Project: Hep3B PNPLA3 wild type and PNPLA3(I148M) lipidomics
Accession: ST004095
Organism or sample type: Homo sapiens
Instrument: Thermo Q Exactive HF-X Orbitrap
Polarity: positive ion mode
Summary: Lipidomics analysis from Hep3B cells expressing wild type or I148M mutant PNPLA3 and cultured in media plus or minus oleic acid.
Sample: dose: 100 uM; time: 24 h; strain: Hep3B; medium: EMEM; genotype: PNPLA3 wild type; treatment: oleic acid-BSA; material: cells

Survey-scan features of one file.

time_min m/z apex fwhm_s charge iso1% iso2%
16.14 892.679 3.3e6 14 1 54 18
16.14 672.568 8.8e5 5 1 59 -
16.14 960.735 7.5e5 7 1 58 -
16.14 794.605 5.8e5 6 1 49 -
16.17 810.685 1.1e6 4 1 67 -
16.17 832.664 1.0e6 6 1 63 -
16.17 646.612 9.7e5 6 - - -
16.17 1174.779 8.9e5 6 1 45 -
16.17 664.622 8.4e5 6 1 30 -
16.18 1152.798 5.9e6 6 1 60 24
16.18 598.592 6.2e5 8 - - -
16.18 716.621 5.9e5 8 - - -
16.18 721.578 5.6e5 8 1 44 -
16.21 690.603 1.4e6 6 1 60 20
16.21 695.558 1.2e6 6 1 61 -
16.21 1162.818 7.8e5 6 1 65 30
16.21 711.532 5.3e5 5 1 60 -
16.23 742.634 1.1e6 6 1 66 18
16.24 669.543 2.1e6 5 1 45 11
16.24 664.587 1.6e6 5 - - -
16.24 685.517 7.2e5 6 1 44 -
16.27 739.572 7.5e5 29 - - -
16.27 799.633 5.6e5 11 - - -
16.30 707.491 7.5e5 33 - - -
16.32 792.671 5.4e6 12 1 69 22
16.32 797.626 3.8e6 11 1 58 -
16.32 819.685 2.0e6 10 1 41 17
16.32 771.610 1.8e6 10 1 61 16
16.32 1027.912 1.4e6 27 - - -
16.32 730.660 1.1e6 31 - - -
16.32 813.597 1.0e6 10 - - -
16.32 660.629 1.0e6 6 1 39 -
16.32 817.702 9.7e5 19 1 34 -
16.32 813.608 9.5e5 6 - - -
16.32 682.611 9.4e5 6 - - -
16.32 493.388 8.8e5 13 1 30 -
16.32 642.619 6.3e5 6 1 53 -
16.33 980.278 6.3e6 6 1 98 90
16.33 766.655 2.3e6 10 1 59 16
16.33 608.597 1.3e6 11 - - -
16.33 630.579 1.2e6 10 1 53 -
16.33 1007.289 8.2e5 6 1 87 74
16.33 591.590 6.0e5 10 - - -
16.35 508.545 9.3e5 6 1 37 -
16.35 857.683 6.4e5 14 - - -
16.38 990.745 1.7e6 8 1 58 24
16.40 609.601 7.0e5 13 1 27 -
16.41 590.587 1.4e6 11 - - -
16.41 956.875 7.3e5 8 1 71 -
16.42 939.848 3.8e6 7 1 67 25
16.44 313.273 5.8e6 5 1 21 -
16.44 852.644 1.3e6 6 1 72 15
16.44 628.499 1.1e6 283 - - -
16.44 1177.829 1.0e6 5 1 57 -
16.44 623.561 7.1e5 5 - - -
16.44 919.880 6.7e5 7 1 69 -
16.46 1294.112 7.7e6 7 1 96 42
16.46 1153.829 6.0e6 5 1 76 28
16.46 1158.784 3.2e6 6 1 70 32
16.46 1289.157 2.5e6 5 1 84 35
16.46 1118.791 1.9e6 5 1 64 22
16.46 723.510 7.2e5 34 - - -
16.46 1310.086 6.8e5 8 1 104 53
16.46 214.452 6.4e5 13 - - -
16.46 650.640 6.3e5 9 - - -
16.46 538.538 5.3e5 14 - - -
16.46 546.285 5.0e5 11 - - -
16.47 1315.172 4.5e6 4 1 90 39
16.47 832.621 2.7e6 7 1 53 -
16.47 693.614 1.8e6 7 1 32 -
16.47 632.632 1.7e6 5 1 46 -
16.47 1336.100 1.1e6 4 1 97 49
16.47 681.484 6.1e5 95 - - -
16.49 649.577 3.4e6 5 1 39 13
16.49 716.619 9.3e5 10 - - -
16.49 722.630 7.6e5 7 1 45 -
16.49 246.243 7.0e5 53 - - -
16.49 739.545 5.7e5 5 1 47 -
16.50 648.628 3.3e6 5 1 43 -
16.50 630.618 2.5e6 5 1 48 -
16.50 352.246 9.9e5 33 - - -
16.50 862.630 6.4e5 6 1 62 -
16.50 841.714 6.0e5 10 - - -
16.52 798.681 5.2e6 5 1 48 15
16.52 780.671 1.7e6 5 1 49 -
16.52 790.686 1.6e6 17 1 32 -
16.52 684.612 1.5e6 139 - - -
16.52 512.301 5.8e5 13 - - -
16.53 634.613 6.4e6 5 1 54 19
16.53 616.603 6.1e6 5 1 48 16
16.53 619.527 3.8e6 5 1 41 -
16.53 614.572 3.7e6 5 1 46 -
16.53 656.595 2.3e6 5 - - -
16.53 579.534 1.9e6 5 1 39 -
16.53 820.661 1.0e6 5 1 50 -
16.53 635.501 1.0e6 5 1 36 -
16.53 965.863 8.6e5 8 1 67 -
16.53 986.885 7.5e5 130 - - -
16.53 678.650 6.7e5 5 - - -
16.53 678.603 6.2e5 4 - - -
16.53 1217.068 5.3e5 4 - - -
16.55 341.305 6.4e6 5 1 24 -
16.55 605.550 6.3e6 11 1 46 12
16.55 1268.096 5.3e6 6 1 84 43
16.55 661.517 4.8e6 7 1 48 15
16.55 1242.081 2.8e6 5 1 79 36
16.55 1263.141 9.2e5 11 1 87 49
16.58 732.590 1.1e6 7 1 47 -
16.58 606.618 6.8e5 5 1 48 -
16.61 826.631 8.1e5 6 1 52 -
16.63 758.606 1.8e6 8 1 45 -
16.63 713.549 6.7e5 5 - - -
16.64 692.619 2.1e6 6 1 52 13
16.64 697.574 1.6e6 6 1 51 -
16.66 580.602 3.7e6 5 1 43 -
16.66 602.585 7.2e5 4 - - -
16.67 856.678 8.8e5 20 - - -
16.67 684.650 6.3e5 5 - - -
16.69 676.671 3.0e6 6 1 46 14
16.69 833.707 5.1e5 14 - - -
16.70 1318.232 7.4e6 5 1 88 45
16.70 686.585 4.3e6 7 1 51 17
16.70 612.608 3.2e6 5 1 52 15
16.70 1296.250 3.0e6 5 1 103 49
16.70 974.750 2.9e6 5 1 62 18
16.70 264.268 1.7e6 5 1 18 -
16.70 1302.241 1.5e6 5 1 104 52
16.70 1280.256 1.3e6 5 1 106 42
16.70 706.681 9.0e5 5 - - -
16.70 707.702 7.3e5 5 - - -
16.70 777.780 6.5e5 6 1 52 -
16.70 654.638 5.9e5 6 1 44 -
16.70 708.705 5.6e5 5 - - -
16.72 654.614 3.0e6 6 1 46 11
16.72 649.656 8.9e5 9 - - -
16.72 874.668 5.7e5 17 1 60 -
16.73 857.682 5.0e5 15 - - -
16.75 808.621 2.1e6 5 1 42 -
16.75 838.631 1.7e6 6 1 59 26
16.75 1026.951 5.5e5 7 - - -
16.76 1011.917 2.5e6 6 1 75 -
16.76 989.862 1.7e6 7 1 70 29
16.76 985.908 1.4e6 4 - - -
16.78 947.911 3.2e6 7 1 72 24
16.79 823.666 2.0e6 16 1 48 -
16.86 628.600 3.1e6 6 1 40 -
16.86 650.656 2.1e6 6 1 40 -
16.86 838.712 6.7e5 5 1 50 -
16.87 666.653 3.6e6 6 1 40 9
16.87 586.592 6.5e5 6 1 46 -
16.87 634.613 5.0e5 6 1 56 -
16.89 674.645 1.3e6 8 1 52 -
16.89 660.569 1.2e6 6 1 46 -
16.89 656.634 9.9e5 7 1 43 -
16.89 1266.201 5.9e5 5 1 92 -
16.90 802.633 2.6e6 8 1 58 18
16.90 696.626 1.1e6 8 1 43 -
16.90 671.559 8.4e5 6 1 39 -
16.90 697.661 7.2e5 6 1 43 -
16.90 714.689 6.9e5 7 1 51 -
16.90 739.571 6.0e5 117 1 55 -
16.95 1054.297 3.1e6 5 1 95 96
16.95 800.651 9.2e5 25 - - -
16.95 1081.307 5.1e5 5 1 92 85
16.96 850.629 1.4e6 8 1 56 17
16.98 662.645 1.3e6 6 - - -
16.98 644.634 9.6e5 6 1 60 22
16.98 820.703 7.5e5 8 1 63 25
16.98 636.629 5.8e5 6 - - -
16.98 825.657 5.2e5 9 - - -
16.99 1102.805 9.8e5 10 1 64 28
16.99 826.668 6.3e5 43 - - -
17.03 708.610 1.5e6 10 1 40 -
17.03 751.563 7.7e5 7 1 56 -
17.04 876.647 2.6e6 7 1 56 34
17.04 698.609 5.2e5 6 - - -
17.06 834.679 4.1e6 6 1 56 13
17.07 794.686 3.8e6 6 1 48 13
17.09 776.616 1.1e6 6 1 52 -
17.11 692.666 4.7e6 6 1 46 15
17.11 876.685 1.4e6 24 1 61 -
17.11 612.608 9.3e5 5 1 42 -
17.11 1318.233 8.1e5 5 1 100 64
17.11 620.634 6.6e5 6 1 50 -
17.11 654.638 6.5e5 6 1 60 -
17.12 686.585 1.7e6 6 1 49 -
17.12 986.882 5.2e5 27 - - -
17.13 824.614 8.6e5 7 1 51 -
17.13 383.331 7.8e5 6 - - -
17.13 661.613 5.7e5 7 1 31 -
17.18 701.548 5.7e5 5 - - -
17.20 1028.789 6.7e5 8 1 72 22
17.23 745.656 6.2e6 189 1 52 -
17.23 729.660 2.6e6 188 - - -
17.23 662.644 1.9e6 6 1 67 19
17.23 644.634 1.8e6 6 1 56 -
17.23 684.624 1.8e6 4 - - -
17.23 624.629 1.3e6 5 1 50 -
17.23 646.649 8.3e5 6 1 60 -
17.23 706.681 5.2e5 6 1 53 -
